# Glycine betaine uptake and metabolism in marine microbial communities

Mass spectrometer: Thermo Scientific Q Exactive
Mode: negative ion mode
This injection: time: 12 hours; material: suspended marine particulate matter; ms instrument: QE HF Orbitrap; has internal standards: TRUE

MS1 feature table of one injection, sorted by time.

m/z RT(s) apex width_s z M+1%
134.9808 1237 1.2e5 22 - -
164.0820 1238 9.0e4 9 - -
60.8694 1239 6.9e5 8 - -
65.9972 1239 5.2e5 7 - -
67.0289 1239 2.1e5 5 - -
165.0185 1239 1.2e5 8 - -
96.0555 1240 1.4e5 23 - -
61.0011 1241 9.2e5 6 - -
147.0189 1241 8.5e4 6 - -
146.0349 1242 2.0e5 12 - -
61.0059 1242 1.8e5 8 - -
150.0298 1242 1.8e5 8 - -
119.0239 1242 1.6e5 15 - -
134.0713 1242 1.1e5 11 - -
203.0931 1242 6.3e4 7 - -
156.9422 1243 2.8e5 25 - -
338.8959 1243 1.1e5 12 - -
222.9145 1243 1.6e5 59 - -
135.9441 1243 9.6e4 19 - -
121.0283 1244 2.7e5 29 - -
112.9980 1244 1.4e5 40 - -
117.0180 1245 1.0e5 5 - -
246.9297 1246 1.7e5 73 - -
80.0104 1246 1.4e5 7 - -
306.8840 1247 9.6e4 8 - -
129.0910 1248 1.4e5 9 - -
203.9284 1248 8.9e4 21 - -
100.0028 1250 1.5e5 19 - -
253.9025 1250 1.3e5 15 - -
96.9685 1250 1.3e5 16 - -
89.0231 1250 1.2e5 10 - -
61.0164 1251 8.6e5 5 - -
60.8694 1251 6.8e5 15 - -
123.9008 1251 1.1e5 9 - -
144.0557 1252 1.9e5 6 - -
69.0081 1252 1.6e5 6 - -
60.9782 1252 1.6e5 13 - -
198.0778 1252 1.3e5 7 - -
110.0429 1252 1.3e5 7 - -
61.0367 1253 1.5e5 17 - -
146.0349 1254 1.5e5 8 - -
120.0190 1254 1.3e5 8 - -
98.0346 1254 9.5e4 8 - -
116.9273 1255 4.1e5 52 - -
105.9346 1255 6.4e4 8 - -
132.9832 1256 4.6e5 58 - -
171.1381 1257 1.3e5 8 - -
107.0370 1257 1.2e5 6 - -
94.0285 1257 1.1e5 9 - -
227.8268 1258 1.9e5 43 - -
148.9609 1260 3.9e5 123 - -
60.9785 1260 2.2e5 5 - -
286.8885 1260 9.2e4 10 - -
118.0399 1261 6.4e5 4 - -
159.0667 1261 5.2e5 16 - -
90.0085 1261 4.6e5 6 - -
187.0618 1261 3.1e5 4 - -
202.0728 1261 2.9e5 8 - -
172.0620 1261 2.4e5 12 - -
164.0456 1261 2.3e5 10 - -
190.0727 1261 2.0e5 19 - -
144.0556 1261 2.0e5 12 - -
216.0886 1261 1.9e5 9 - -
146.0544 1261 1.3e5 9 - -
133.0590 1261 1.1e5 16 - -
107.0239 1262 4.9e5 8 - -
108.0191 1262 4.9e5 8 - -
110.0347 1262 4.3e5 14 - -
124.0505 1262 4.2e5 7 - -
123.0552 1262 4.0e5 14 - -
65.9972 1262 3.1e5 8 - -
177.0773 1262 3.1e5 7 - -
173.0460 1262 2.4e5 8 - -
119.0239 1262 2.2e5 9 - -
139.0501 1262 1.8e5 26 - -
184.0621 1262 1.7e5 9 - -
150.0298 1262 1.6e5 11 - -
140.0455 1262 1.5e5 21 - -
135.0553 1262 1.5e5 18 - -
201.0776 1262 1.4e5 12 - -
193.0724 1262 1.3e5 21 - -
134.0713 1262 1.2e5 9 - -
174.0665 1262 1.1e5 17 - -
179.0566 1262 1.1e5 11 - -
191.0567 1262 1.1e5 22 - -
135.0301 1262 9.8e4 8 - -
61.0034 1264 2.5e5 24 - -
61.0043 1264 2.1e5 36 - -
112.0392 1265 1.1e5 10 - -
108.0554 1266 1.2e5 12 - -
101.0343 1266 1.0e5 4 - -
138.0186 1266 8.9e4 22 - -
61.0010 1267 8.4e5 8 - -
61.0173 1267 6.1e5 8 - -
61.0265 1267 2.0e5 19 - -
105.9347 1267 1.1e5 14 - -
101.0232 1268 1.5e5 13 - -
253.9022 1268 1.0e5 4 - -
272.9242 1270 1.9e5 26 - -
85.0283 1270 7.6e4 16 - -
84.0078 1271 1.3e5 23 - -
203.9283 1271 1.2e5 18 - -
165.0184 1271 1.1e5 11 - -
102.0547 1271 7.0e4 9 - -
60.9566 1272 2.9e5 46 - -
265.9101 1272 1.6e5 39 - -
110.0429 1272 1.1e5 7 - -
178.0614 1272 8.1e4 6 - -
239.9238 1272 7.3e4 6 - -
61.0359 1273 2.4e5 8 - -
110.0234 1273 9.6e4 8 - -
222.9293 1273 8.7e4 9 - -
80.0106 1274 1.1e5 32 - -
253.9024 1274 9.3e4 18 - -
60.9782 1275 2.6e5 25 - -
256.9465 1275 1.3e5 8 - -
249.9700 1275 1.0e5 7 - -
133.9840 1276 1.3e5 15 - -
100.0028 1276 1.2e5 19 - -
60.9736 1278 1.6e5 8 - -
60.8694 1279 6.0e5 8 - -
245.9136 1279 1.1e5 8 - -
232.9237 1279 9.4e4 12 - -
256.9108 1280 2.0e5 24 - -
201.0775 1280 2.0e5 14 - -
216.0886 1280 1.6e5 6 - -
214.9331 1282 1.3e5 12 - -
128.0342 1283 9.1e4 10 - -
188.9536 1284 2.0e5 23 - -
227.8264 1284 2.0e5 23 - -
134.9807 1284 1.4e5 43 - -
123.9008 1284 7.9e4 10 - -
108.0190 1285 1.0e6 4 - -
131.0352 1285 9.9e5 7 - -
121.0507 1285 9.2e5 8 - -
107.0239 1285 7.5e5 7 - -
150.0662 1285 7.2e5 9 - -
120.0555 1285 6.9e5 10 - -
157.0510 1285 6.3e5 8 - -
171.0666 1285 5.8e5 8 - -
175.0617 1285 5.8e5 9 - -
133.0508 1285 5.5e5 10 - -
149.0458 1285 4.8e5 12 - -
162.0663 1285 4.6e5 9 - -
138.0661 1285 4.4e5 7 - -
189.0773 1285 4.3e5 9 - -
186.0778 1285 4.1e5 8 - -
187.0617 1285 3.1e5 10 - -
137.0458 1285 2.5e5 8 - -
174.0664 1285 2.3e5 8 - -
146.0712 1285 2.2e5 9 - -
134.0712 1285 2.2e5 9 - -
205.0725 1285 2.1e5 12 - -
151.0614 1285 1.8e5 15 - -
96.0555 1285 1.6e5 32 - -
200.0934 1285 1.0e5 7 - -
61.0271 1286 2.8e5 22 - -
63.9994 1286 1.3e5 5 - -
119.0603 1286 9.1e4 9 - -
173.0823 1287 2.1e5 9 - -
130.0399 1288 6.5e5 9 - -
144.0556 1288 2.6e5 9 - -
210.0778 1288 1.5e5 7 - -
165.0772 1288 1.3e5 8 - -
133.0589 1288 1.2e5 7 - -
169.0511 1288 8.2e4 8 - -
60.9824 1289 9.0e5 5 - -
265.9104 1290 1.6e5 5 - -
227.8286 1291 2.0e5 8 - -
158.0461 1291 1.8e5 8 - -
200.0570 1291 1.1e5 8 - -
143.0351 1291 9.7e4 9 - -
124.0504 1293 5.2e5 6 - -
98.0347 1293 3.3e5 6 - -
147.0301 1293 2.6e5 11 - -
159.0303 1293 2.6e5 7 - -
104.0242 1293 2.2e5 5 - -
167.0566 1293 1.5e5 4 - -
188.0458 1293 7.8e4 5 - -
109.0031 1294 7.0e5 5 - -
